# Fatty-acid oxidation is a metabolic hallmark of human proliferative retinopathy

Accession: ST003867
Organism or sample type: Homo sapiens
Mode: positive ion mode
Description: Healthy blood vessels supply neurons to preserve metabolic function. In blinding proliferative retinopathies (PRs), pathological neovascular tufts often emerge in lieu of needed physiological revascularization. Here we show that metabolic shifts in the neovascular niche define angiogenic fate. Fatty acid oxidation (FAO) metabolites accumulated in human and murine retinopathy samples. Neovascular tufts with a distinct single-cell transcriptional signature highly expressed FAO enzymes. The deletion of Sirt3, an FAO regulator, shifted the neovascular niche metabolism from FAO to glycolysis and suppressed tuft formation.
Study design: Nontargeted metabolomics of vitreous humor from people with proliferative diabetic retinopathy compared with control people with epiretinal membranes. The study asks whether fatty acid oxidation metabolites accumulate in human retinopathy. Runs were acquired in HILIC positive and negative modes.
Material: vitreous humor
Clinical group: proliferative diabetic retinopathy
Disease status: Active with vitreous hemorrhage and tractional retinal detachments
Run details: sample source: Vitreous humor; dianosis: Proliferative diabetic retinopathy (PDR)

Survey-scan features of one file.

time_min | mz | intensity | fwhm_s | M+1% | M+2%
3.20 | 211.144 | 1.5e5 | 18 | - | -
3.21 | 85.076 | 6.4e5 | 5 | - | -
3.21 | 259.189 | 6.3e5 | 14 | 14 | -
3.22 | 171.051 | 1.2e5 | 18 | - | -
3.22 | 245.077 | 1.4e6 | 19 | 11 | -
3.22 | 133.049 | 4.0e5 | 19 | - | -
3.23 | 194.048 | 4.8e5 | 15 | - | -
3.23 | 128.070 | 3.6e5 | 19 | - | -
3.24 | 114.031 | 1.5e5 | 6 | - | -
3.24 | 203.077 | 1.4e5 | 18 | - | -
3.24 | 123.080 | 1.4e5 | 8 | - | -
3.24 | 124.039 | 1.1e5 | 15 | - | -
3.25 | 128.045 | 5.2e5 | 18 | - | -
3.25 | 332.134 | 1.5e5 | 22 | - | -
3.25 | 154.061 | 1.3e5 | 19 | - | -
3.25 | 216.147 | 1.1e5 | 16 | - | -
3.27 | 168.065 | 2.0e5 | 53 | - | -
3.27 | 166.053 | 1.4e5 | 18 | - | -
3.27 | 228.159 | 1.3e5 | 22 | - | -
3.28 | 130.050 | 3.6e5 | 17 | - | -
3.28 | 194.102 | 1.1e5 | 17 | - | -
3.29 | 114.055 | 1.4e5 | 18 | - | -
3.30 | 224.092 | 2.1e5 | 16 | - | -
3.30 | 391.150 | 1.5e5 | 26 | - | -
3.32 | 112.018 | 1.9e5 | 32 | - | -
3.32 | 143.045 | 1.6e5 | 18 | - | -
3.32 | 88.039 | 1.3e5 | 18 | - | -
3.33 | 174.136 | 1.7e5 | 17 | - | -
3.36 | 130.065 | 1.7e5 | 19 | - | -
3.37 | 212.128 | 1.2e6 | 15 | 12 | -
3.37 | 130.086 | 2.5e5 | 16 | - | -
3.38 | 152.107 | 1.6e6 | 10 | 8 | -
3.38 | 150.068 | 6.3e5 | 115 | - | -
3.38 | 348.127 | 4.7e5 | 24 | - | -
3.38 | 170.081 | 3.9e5 | 19 | - | -
3.38 | 167.056 | 2.5e5 | 13 | - | -
3.39 | 85.076 | 3.6e5 | 3 | - | -
3.39 | 152.065 | 2.1e5 | 114 | - | -
3.39 | 166.086 | 1.5e5 | 19 | - | -
3.40 | 120.081 | 1.1e5 | 15 | - | -
3.41 | 212.164 | 1.1e6 | 19 | - | -
3.41 | 184.985 | 5.4e5 | 53 | - | -
3.41 | 194.117 | 1.5e5 | 17 | - | -
3.41 | 399.022 | 1.3e5 | 10 | - | -
3.42 | 118.086 | 3.9e5 | 17 | - | -
3.42 | 159.051 | 2.3e5 | 17 | - | -
3.43 | 370.078 | 1.5e5 | 10 | - | -
3.43 | 265.108 | 4.1e5 | 15 | - | -
3.43 | 153.066 | 2.5e5 | 14 | - | -
3.43 | 116.045 | 1.9e5 | 7 | - | -
3.43 | 231.067 | 1.8e5 | 16 | - | -
3.43 | 237.023 | 1.3e5 | 15 | - | -
3.43 | 115.087 | 1.1e5 | 16 | - | -
3.44 | 245.983 | 4.3e5 | 15 | - | -
3.44 | 135.055 | 2.2e5 | 16 | - | -
3.44 | 72.081 | 2.0e5 | 18 | - | -
3.44 | 160.133 | 1.5e5 | 16 | - | -
3.44 | 159.046 | 1.4e5 | 14 | - | -
3.45 | 266.104 | 1.8e6 | 14 | 9 | -
3.45 | 238.107 | 4.6e5 | 15 | - | -
3.45 | 249.078 | 1.8e5 | 13 | - | -
3.45 | 213.168 | 1.5e5 | 19 | - | -
3.46 | 144.065 | 4.1e5 | 19 | - | -
3.46 | 272.060 | 2.5e5 | 15 | - | -
3.46 | 217.988 | 2.4e5 | 16 | - | -
3.46 | 244.104 | 1.9e5 | 16 | - | -
3.46 | 99.512 | 1.2e5 | 31 | - | -
3.47 | 192.102 | 1.8e5 | 15 | - | -
3.48 | 228.196 | 1.8e6 | 5 | - | -
3.49 | 111.020 | 4.5e5 | 46 | - | -
3.49 | 208.064 | 2.8e5 | 14 | - | -
3.49 | 186.981 | 2.0e5 | 53 | - | -
3.51 | 140.996 | 1.7e5 | 51 | - | -
3.55 | 126.091 | 1.1e5 | 13 | - | -
3.56 | 228.196 | 1.8e6 | 18 | - | -
3.56 | 86.060 | 1.4e6 | 15 | - | -
3.56 | 230.012 | 5.1e5 | 20 | 10 | -
3.56 | 123.080 | 1.2e5 | 28 | - | -
3.57 | 156.102 | 1.0e6 | 4 | - | -
3.57 | 345.110 | 2.6e5 | 10 | 23 | -
3.57 | 184.006 | 1.6e5 | 21 | - | -
3.58 | 254.102 | 2.4e5 | 15 | - | -
3.59 | 146.081 | 5.6e5 | 16 | - | -
3.61 | 188.066 | 3.5e5 | 21 | - | -
3.62 | 231.072 | 2.4e5 | 18 | - | -
3.62 | 141.983 | 1.1e5 | 42 | - | -
3.63 | 156.102 | 1.3e6 | 11 | 8 | -
3.63 | 74.060 | 9.3e5 | 8 | - | -
3.63 | 112.076 | 6.6e5 | 14 | - | -
3.63 | 114.055 | 2.9e5 | 14 | - | -
3.63 | 212.001 | 2.3e5 | 20 | - | -
3.63 | 143.959 | 1.6e5 | 40 | - | -
3.63 | 325.248 | 1.1e5 | 14 | - | -
3.63 | 139.988 | 2.9e5 | 51 | - | -
3.64 | 616.198 | 3.8e5 | 11 | 30 | -
3.64 | 170.096 | 1.5e5 | 161 | - | -
3.64 | 630.176 | 1.3e5 | 6 | - | -
3.66 | 72.348 | 4.3e5 | 16 | - | -
3.66 | 682.127 | 1.3e5 | 10 | 52 | -
3.67 | 697.211 | 1.3e6 | 7 | 40 | 31
3.67 | 667.184 | 6.9e5 | 7 | 40 | -
3.67 | 668.129 | 6.2e5 | 7 | - | -
3.67 | 649.150 | 6.1e5 | 16 | 59 | -
3.67 | 657.203 | 5.5e5 | 6 | 40 | -
3.67 | 74.352 | 5.3e5 | 6 | - | -
3.67 | 674.135 | 4.3e5 | 5 | 44 | 34
3.67 | 685.175 | 2.7e5 | 4 | 32 | 28
3.67 | 74.351 | 2.3e5 | 6 | - | -
3.67 | 154.042 | 1.9e5 | 13 | - | -
3.67 | 72.347 | 1.9e5 | 16 | - | -
3.67 | 482.405 | 1.5e5 | 48 | 41 | -
3.67 | 664.137 | 1.5e5 | 6 | - | -
3.67 | 648.166 | 1.5e5 | 5 | - | -
3.67 | 72.460 | 1.4e5 | 4 | - | -
3.67 | 74.463 | 1.3e5 | 5 | - | -
3.68 | 631.164 | 7.6e5 | 6 | - | -
3.68 | 686.114 | 1.8e5 | 14 | 44 | 74
3.68 | 690.109 | 1.2e5 | 10 | - | -
3.69 | 665.143 | 1.4e5 | 7 | - | -
3.69 | 208.099 | 1.3e5 | 4 | - | -
3.70 | 74.060 | 8.0e5 | 4 | - | -
3.72 | 141.102 | 2.8e5 | 14 | - | -
3.73 | 650.138 | 6.5e5 | 9 | - | -
3.73 | 323.150 | 1.7e5 | 13 | - | -
3.74 | 324.146 | 7.0e5 | 14 | 12 | -
3.74 | 229.082 | 6.3e5 | 8 | 11 | -
3.74 | 133.049 | 5.5e5 | 7 | - | -
3.74 | 330.102 | 1.7e5 | 14 | - | -
3.74 | 156.077 | 1.6e5 | 7 | - | -
3.74 | 703.140 | 1.3e5 | 14 | - | -
3.75 | 157.061 | 2.3e5 | 17 | - | -
3.75 | 448.306 | 1.3e5 | 10 | - | -
3.75 | 181.061 | 1.3e5 | 7 | - | -
3.75 | 197.128 | 1.2e5 | 9 | - | -
3.76 | 151.006 | 1.0e6 | 8 | - | -
3.76 | 211.071 | 3.2e5 | 8 | - | -
3.76 | 208.099 | 1.6e5 | 7 | - | -
3.76 | 685.106 | 1.4e5 | 6 | - | -
3.76 | 120.011 | 1.3e5 | 18 | - | -
3.77 | 652.134 | 1.4e5 | 4 | - | -
3.77 | 251.077 | 1.2e5 | 10 | - | -
3.79 | 137.046 | 2.2e5 | 15 | - | -
3.79 | 167.056 | 1.5e5 | 8 | - | -
3.80 | 116.071 | 2.6e5 | 12 | - | -
3.81 | 170.081 | 1.2e6 | 5 | 8 | -
3.81 | 153.041 | 1.1e6 | 7 | - | -
3.81 | 168.102 | 7.6e5 | 9 | - | -
3.81 | 301.004 | 2.0e5 | 26 | - | -
3.83 | 129.066 | 2.3e5 | 13 | - | -
3.84 | 151.006 | 9.6e5 | 15 | - | -
3.85 | 296.115 | 6.2e5 | 10 | 10 | -
3.85 | 302.071 | 4.0e5 | 12 | - | -
3.86 | 295.118 | 1.4e5 | 12 | - | -
3.86 | 262.092 | 1.3e5 | 18 | - | -
3.87 | 162.076 | 3.1e5 | 13 | - | -
3.87 | 198.062 | 1.7e5 | 15 | - | -
3.88 | 123.055 | 1.1e6 | 9 | 6 | -
3.88 | 90.055 | 7.0e5 | 10 | - | -
3.88 | 302.123 | 3.9e5 | 13 | 17 | -
3.88 | 97.028 | 3.6e5 | 19 | - | -
3.88 | 197.988 | 3.5e5 | 26 | - | -
3.88 | 132.065 | 3.5e5 | 10 | - | -
3.88 | 169.097 | 3.1e5 | 10 | - | -
3.88 | 145.049 | 2.7e5 | 12 | - | -
3.88 | 159.030 | 1.5e5 | 4 | - | -
3.88 | 163.060 | 1.4e5 | 16 | - | -
3.88 | 165.066 | 1.2e5 | 12 | - | -
3.88 | 310.092 | 1.1e5 | 16 | - | -
3.89 | 151.096 | 1.4e6 | 3 | - | -
3.90 | 124.087 | 1.1e6 | 47 | - | -
3.90 | 200.988 | 2.4e5 | 29 | - | -
3.90 | 206.102 | 1.2e5 | 14 | - | -
3.91 | 199.108 | 8.1e5 | 11 | - | -
3.91 | 347.124 | 2.5e5 | 16 | - | -
3.91 | 183.051 | 2.2e5 | 16 | - | -
3.93 | 126.055 | 1.7e5 | 21 | - | -
3.93 | 206.139 | 1.1e5 | 11 | - | -
3.95 | 241.093 | 3.8e5 | 12 | 10 | -
3.96 | 148.060 | 4.7e5 | 12 | - | -
3.96 | 171.088 | 1.6e5 | 15 | - | -
3.96 | 191.066 | 1.6e5 | 12 | - | -
3.97 | 173.078 | 2.2e5 | 12 | - | -
3.97 | 168.123 | 1.9e5 | 12 | - | -
3.97 | 336.053 | 1.5e5 | 53 | - | -
3.97 | 133.086 | 2.7e5 | 13 | - | -
3.97 | 199.082 | 1.9e5 | 15 | - | -
3.99 | 89.060 | 7.7e5 | 13 | 5 | -
4.01 | 130.086 | 2.6e5 | 24 | - | -
4.01 | 213.098 | 2.2e5 | 15 | - | -
4.01 | 526.431 | 1.7e5 | 41 | - | -
4.02 | 228.196 | 1.3e6 | 34 | - | -
4.02 | 415.211 | 1.2e6 | 2 | 25 | -
4.02 | 369.351 | 1.1e6 | 2 | 27 | -
4.02 | 338.342 | 1.1e6 | 2 | 20 | -
4.02 | 152.071 | 4.6e5 | 16 | 9 | -
4.02 | 119.085 | 3.0e5 | 2 | - | -
4.02 | 185.128 | 2.0e5 | 9 | - | -
4.02 | 460.269 | 1.7e5 | 2 | - | -
4.02 | 188.066 | 1.5e5 | 2 | - | -
4.02 | 111.044 | 1.5e5 | 25 | - | -
